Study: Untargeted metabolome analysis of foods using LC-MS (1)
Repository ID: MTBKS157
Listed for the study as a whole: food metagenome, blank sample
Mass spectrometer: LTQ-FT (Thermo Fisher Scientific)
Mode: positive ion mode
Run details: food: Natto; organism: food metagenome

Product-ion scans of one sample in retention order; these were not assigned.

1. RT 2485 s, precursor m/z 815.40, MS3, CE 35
strong (>30%): 423.2109 473.2543 570.3475 584.8928 658.4229 711.8011 797.0893

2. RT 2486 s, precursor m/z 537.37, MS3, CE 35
strong (>30%): 210.0192 328.2005
medium (5-30%): 169.0712 182.1277 197.0849 378.3452 406.2476 519.3052
weak (<5%): 307.0217 310.1661 407.3530 424.1348

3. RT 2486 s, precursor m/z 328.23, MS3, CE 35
strong (>30%): 196.9745
medium (5-30%): 169.1017 310.1057

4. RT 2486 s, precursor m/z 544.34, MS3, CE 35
strong (>30%): 413.2724
medium (5-30%): 296.2295 314.1154 385.3018 526.3461
weak (<5%): 185.0871 229.1048 360.1931 395.3041 498.4149 508.3608

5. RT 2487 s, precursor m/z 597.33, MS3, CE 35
strong (>30%): 484.3643 569.4698 579.3434
medium (5-30%): 314.0991 395.2143 413.2432 462.3150 466.2944 498.3447 551.3101 561.2949
weak (<5%): 296.0936 464.2446 480.3634

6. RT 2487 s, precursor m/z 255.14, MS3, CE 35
strong (>30%): 136.9315 199.0322 227.0435 237.0894
medium (5-30%): 138.0140 144.9887 185.0368 200.0225 209.0534 228.1124 238.2149
weak (<5%): 165.0200 181.0562 213.1867

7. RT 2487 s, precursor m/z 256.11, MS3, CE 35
strong (>30%): 136.8329 200.0343 228.0746 238.0193
medium (5-30%): 137.9605 145.1291 166.0529 186.1378 199.0496 210.0848 212.1393 227.1828
weak (<5%): 146.0153 158.0417

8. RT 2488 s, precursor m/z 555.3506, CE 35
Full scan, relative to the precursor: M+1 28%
strong (>30%): 328.2841 537.3538
medium (5-30%): 196.9954 406.7417 407.3458 424.3436 538.3376
weak (<5%): 379.0619 520.1308

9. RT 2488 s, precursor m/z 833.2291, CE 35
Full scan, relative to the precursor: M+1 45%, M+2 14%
strong (>30%): 546.9208 586.4687 607.9684 660.5102 675.3616 685.3850 717.9609 758.4030 769.2390 814.4528 815.5163 816.1866
medium (5-30%): 661.3226 765.9404

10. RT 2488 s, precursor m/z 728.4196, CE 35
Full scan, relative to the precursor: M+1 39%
strong (>30%): 544.3594 597.3203
medium (5-30%): 413.3111 498.3019 545.3528 598.4050 710.4056
weak (<5%): 314.1354 480.2733 499.2545 579.3501 711.3777

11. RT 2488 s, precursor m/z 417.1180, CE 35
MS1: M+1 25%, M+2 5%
strong (>30%): 255.0758 256.0910

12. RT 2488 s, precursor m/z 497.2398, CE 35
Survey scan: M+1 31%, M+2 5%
strong (>30%): 263.0885
weak (<5%): 487.1609

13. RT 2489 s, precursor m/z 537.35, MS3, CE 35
strong (>30%): 209.9727 328.2394
medium (5-30%): 182.1192 197.1204 406.3317 519.4254
weak (<5%): 168.9945 407.3157 424.2361 520.2562

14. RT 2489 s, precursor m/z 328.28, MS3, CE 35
strong (>30%): 197.0801
medium (5-30%): 169.1264
weak (<5%): 310.1013

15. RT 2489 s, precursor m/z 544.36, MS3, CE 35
strong (>30%): 413.3251
medium (5-30%): 296.0610 314.2079 385.3057 526.3117
weak (<5%): 185.0843 229.0125 316.1075 360.2650 395.3030 457.2991 498.3976 508.3990

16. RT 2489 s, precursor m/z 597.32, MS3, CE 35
strong (>30%): 413.2830 484.2766 569.4420 579.3373
medium (5-30%): 314.2228 385.2230 395.1964 462.1835 466.1410 498.2095 551.4291 561.3352
weak (<5%): 296.1018 448.2410

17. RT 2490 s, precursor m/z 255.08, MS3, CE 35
strong (>30%): 136.9759 199.0391 200.0572 227.1488
medium (5-30%): 138.0164 145.0621 165.1074 181.2160 209.1882 211.1393 228.1170 237.1503 238.0118 255.0777

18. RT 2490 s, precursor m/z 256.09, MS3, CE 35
strong (>30%): 199.9336 228.1058 238.1393
medium (5-30%): 136.9804 138.0266 145.0396 166.0875 185.3629 210.0920 227.4838
weak (<5%): 118.2008 146.0136 158.0604 188.2251

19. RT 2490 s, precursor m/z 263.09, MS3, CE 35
strong (>30%): 166.1494 217.1589 245.1155
medium (5-30%): 116.0983 131.0168

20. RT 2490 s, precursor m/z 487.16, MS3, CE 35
strong (>30%): 269.3727 374.1767 456.0916 471.9648

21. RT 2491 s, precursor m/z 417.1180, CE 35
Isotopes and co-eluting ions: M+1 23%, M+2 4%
strong (>30%): 255.1064

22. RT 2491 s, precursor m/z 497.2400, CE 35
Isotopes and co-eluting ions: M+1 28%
strong (>30%): 263.1040

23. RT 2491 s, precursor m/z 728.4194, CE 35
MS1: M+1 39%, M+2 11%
strong (>30%): 544.3547 597.3410
medium (5-30%): 413.2092 498.3000 545.3192 598.3384 710.3683
weak (<5%): 314.2127 480.2202 499.2486 579.3950 711.4480

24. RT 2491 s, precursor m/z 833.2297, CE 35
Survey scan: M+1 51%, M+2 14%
strong (>30%): 474.3008 568.4114 604.3478 632.3578 701.7422 746.5412 770.6524 783.6468 786.5283 811.6819 814.7522 815.6010 816.5424 823.6130

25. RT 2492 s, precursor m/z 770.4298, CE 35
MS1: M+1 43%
strong (>30%): 526.2450
medium (5-30%): 245.2053 358.1885 367.1645 368.2178 395.2452 413.2485 480.3120 481.3892 498.4168 508.2181 544.1491 752.5457
weak (<5%): 385.2885

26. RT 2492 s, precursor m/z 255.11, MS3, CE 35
strong (>30%): 137.0181 199.0875 227.0712
medium (5-30%): 145.0308 181.0159 185.0948 209.0967 237.1091
weak (<5%): 156.9758 164.9840 211.0727

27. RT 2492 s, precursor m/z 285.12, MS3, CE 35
strong (>30%): 256.8967

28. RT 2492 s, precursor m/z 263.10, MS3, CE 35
strong (>30%): 166.0672 217.1823
medium (5-30%): 116.0630 119.9993 245.1771

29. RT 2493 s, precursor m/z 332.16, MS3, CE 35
strong (>30%): 235.1153
medium (5-30%): 169.0144 261.0670
weak (<5%): 288.9489

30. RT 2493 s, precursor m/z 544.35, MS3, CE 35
strong (>30%): 413.3045
medium (5-30%): 296.1142 314.1412 385.2916 395.2820 526.3806
weak (<5%): 185.0101 229.1113 316.2408 457.2869 498.3276 508.2549

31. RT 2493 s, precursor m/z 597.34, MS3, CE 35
strong (>30%): 484.2544 569.4488 579.3050
medium (5-30%): 395.1280 413.2106 462.2589 466.3383 498.3320 551.4039 561.4570
weak (<5%): 296.1761 314.1425 367.1555 482.2062

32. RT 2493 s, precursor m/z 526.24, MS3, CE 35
strong (>30%): 413.2377 480.2413 481.2031 498.3692 508.2838
medium (5-30%): 226.9379 300.1818 358.1447 367.2678 367.9722 385.2382 395.1765 437.0358 463.2518

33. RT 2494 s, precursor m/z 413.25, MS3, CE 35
strong (>30%): 300.0027 385.2058 395.3759
medium (5-30%): 158.9377 199.1389 226.7457 367.2361 394.7162
weak (<5%): 187.0208 324.4969 340.6413 368.2700

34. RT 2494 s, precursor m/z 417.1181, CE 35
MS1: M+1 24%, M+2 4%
strong (>30%): 255.0832

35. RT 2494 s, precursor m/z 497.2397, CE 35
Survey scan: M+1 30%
strong (>30%): 263.1115

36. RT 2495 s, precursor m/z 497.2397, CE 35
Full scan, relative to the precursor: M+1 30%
strong (>30%): 263.1469 264.1416
weak (<5%): 367.2553

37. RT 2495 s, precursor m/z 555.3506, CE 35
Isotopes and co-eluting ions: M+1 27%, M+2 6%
strong (>30%): 328.2341 537.4048 538.3936
medium (5-30%): 197.1016 329.2466 407.1959 520.1982 539.3381
weak (<5%): 379.0263 408.1566 424.2867 521.2203

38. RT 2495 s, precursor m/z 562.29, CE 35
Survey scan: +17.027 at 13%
strong (>30%): 187.1352 334.1876 455.1895 544.2961
medium (5-30%): 376.2595 427.3069 473.3197 526.3085
weak (<5%): 245.1336 391.3535 445.1872

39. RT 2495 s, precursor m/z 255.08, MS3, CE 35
strong (>30%): 137.0256 199.0548 227.0379
medium (5-30%): 145.0498 185.0248 211.0962 237.1693
weak (<5%): 133.0734 165.0885 180.9455 209.0970

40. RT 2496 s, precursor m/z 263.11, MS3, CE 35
strong (>30%): 166.0930 217.1491 245.1636
weak (<5%): 119.9710

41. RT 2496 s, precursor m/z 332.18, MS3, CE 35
strong (>30%): 235.0938
medium (5-30%): 169.0840 286.4964 303.5951

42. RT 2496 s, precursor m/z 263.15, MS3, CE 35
strong (>30%): 166.0755 217.0861
medium (5-30%): 152.5124 175.6339 245.2564
weak (<5%): 120.1214

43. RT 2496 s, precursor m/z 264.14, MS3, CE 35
strong (>30%): 166.0072 167.1443 218.2254 246.1353
weak (<5%): 217.1648

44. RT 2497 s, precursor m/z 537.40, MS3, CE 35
strong (>30%): 210.0699 328.2997 406.2667
medium (5-30%): 169.1286 182.1618 197.0314 519.2702
weak (<5%): 310.2119 407.2171 424.2562 491.4924 520.3190

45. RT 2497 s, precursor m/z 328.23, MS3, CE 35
strong (>30%): 197.0794
medium (5-30%): 169.0181 310.1227
weak (<5%): 231.1382

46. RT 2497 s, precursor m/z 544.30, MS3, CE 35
strong (>30%): 427.2411 455.1028 526.4105
medium (5-30%): 459.3296
weak (<5%): 187.1520 342.1441 498.2133

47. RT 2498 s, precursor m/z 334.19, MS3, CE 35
strong (>30%): 187.0957 245.0363
medium (5-30%): 217.1257 316.2976

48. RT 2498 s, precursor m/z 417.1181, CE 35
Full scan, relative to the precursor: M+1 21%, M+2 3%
strong (>30%): 255.1088

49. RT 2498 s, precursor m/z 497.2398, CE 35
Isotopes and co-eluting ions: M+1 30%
strong (>30%): 263.1397 264.1408
medium (5-30%): 367.2830
weak (<5%): 296.2285 333.0812 383.1140 480.2997

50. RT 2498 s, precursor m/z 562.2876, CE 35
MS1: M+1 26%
strong (>30%): 187.1011 334.2269 455.2045 544.3969
medium (5-30%): 245.0889 376.1840 427.1272 473.3006 526.4390 543.7453
weak (<5%): 415.2025

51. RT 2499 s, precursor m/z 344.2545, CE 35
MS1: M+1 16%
strong (>30%): 213.0645
medium (5-30%): 185.0970
weak (<5%): 326.1091

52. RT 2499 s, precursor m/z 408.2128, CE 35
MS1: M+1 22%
strong (>30%): 243.0625
medium (5-30%): 215.1840 390.2325
weak (<5%): 277.0411 295.1513

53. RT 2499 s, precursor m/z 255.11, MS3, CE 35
strong (>30%): 137.0126 199.0598 227.0722 237.0174
medium (5-30%): 145.0106 181.1171 185.0880
weak (<5%): 141.0028 149.1053 153.0793 156.9147 165.0335 209.0564 211.2827

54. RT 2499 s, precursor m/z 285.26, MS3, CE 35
strong (>30%): 156.0417 256.8084
medium (5-30%): 165.3922 214.2268

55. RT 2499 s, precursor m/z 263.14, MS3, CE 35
strong (>30%): 165.9987 217.1604 245.0546
medium (5-30%): 116.2237 147.9719 194.3719

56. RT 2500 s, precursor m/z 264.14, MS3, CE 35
strong (>30%): 167.1668 218.0639 246.1506
medium (5-30%): 166.1071 217.1181

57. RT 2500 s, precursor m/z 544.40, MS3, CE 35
strong (>30%): 427.2620 455.1469 526.2686
medium (5-30%): 459.2661
weak (<5%): 187.0986 342.1796 358.1035 413.3104

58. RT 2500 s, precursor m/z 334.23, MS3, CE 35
strong (>30%): 187.1125 245.0623
medium (5-30%): 217.1553 316.0667

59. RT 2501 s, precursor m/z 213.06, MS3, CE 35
strong (>30%): 185.1010

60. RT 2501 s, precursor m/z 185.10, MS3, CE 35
strong (>30%): 85.9574
medium (5-30%): 71.9012 156.8725
weak (<5%): 170.5158
